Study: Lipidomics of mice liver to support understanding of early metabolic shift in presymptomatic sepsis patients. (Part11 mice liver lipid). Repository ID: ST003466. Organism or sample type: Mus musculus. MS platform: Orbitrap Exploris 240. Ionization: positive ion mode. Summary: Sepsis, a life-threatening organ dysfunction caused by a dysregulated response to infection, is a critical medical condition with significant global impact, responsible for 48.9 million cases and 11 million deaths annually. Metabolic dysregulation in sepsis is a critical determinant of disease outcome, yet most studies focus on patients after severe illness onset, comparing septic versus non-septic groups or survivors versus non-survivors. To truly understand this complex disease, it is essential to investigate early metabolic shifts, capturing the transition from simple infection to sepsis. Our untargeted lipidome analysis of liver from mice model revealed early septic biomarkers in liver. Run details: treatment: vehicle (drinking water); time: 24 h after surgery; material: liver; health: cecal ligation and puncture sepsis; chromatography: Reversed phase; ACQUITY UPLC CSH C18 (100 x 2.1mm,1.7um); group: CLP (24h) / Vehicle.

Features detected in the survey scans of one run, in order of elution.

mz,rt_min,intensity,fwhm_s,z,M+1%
910.666,16.10,1.8e5,7,-,-
526.431,16.11,4.2e5,108,-,-
543.340,16.11,2.1e5,7,-,-
1063.302,16.12,1.1e6,3,2,175
740.220,16.13,3.2e5,9,-,-
203.086,16.15,1.2e6,5,-,-
913.797,16.15,1.1e6,5,-,-
971.732,16.15,9.3e5,7,1,75
873.885,16.15,8.9e5,5,-,-
962.703,16.15,7.2e5,5,1,62
886.784,16.15,6.8e5,5,1,75
873.684,16.15,6.6e5,3,-,-
218.195,16.15,3.9e5,5,-,-
937.684,16.15,3.5e5,5,-,-
939.698,16.15,3.3e5,3,-,-
710.394,16.15,2.8e5,11,-,-
218.190,16.15,2.7e5,3,-,-
388.254,16.15,2.3e5,53,-,-
935.683,16.16,5.3e5,5,-,-
700.597,16.16,5.0e5,6,-,-
227.450,16.16,4.8e5,5,-,-
224.700,16.16,4.3e5,3,-,-
894.650,16.16,3.8e5,5,-,-
512.416,16.16,3.2e5,29,-,-
224.950,16.16,2.6e5,3,-,-
660.489,16.16,2.3e5,8,-,-
982.880,16.17,1.4e6,4,1,56
968.864,16.17,1.1e6,5,1,75
912.799,16.17,9.0e5,5,-,-
988.718,16.17,3.9e5,5,-,-
468.390,16.17,3.4e5,10,-,-
556.442,16.17,3.4e5,11,-,-
440.358,16.17,3.0e5,13,-,-
938.816,16.19,7.4e5,4,-,-
782.723,16.19,4.8e5,8,-,-
528.411,16.19,3.0e5,7,-,-
901.727,16.20,1.4e6,4,1,80
990.848,16.20,1.1e6,5,1,70
917.700,16.20,8.8e5,3,1,60
758.667,16.20,1.8e5,7,-,-
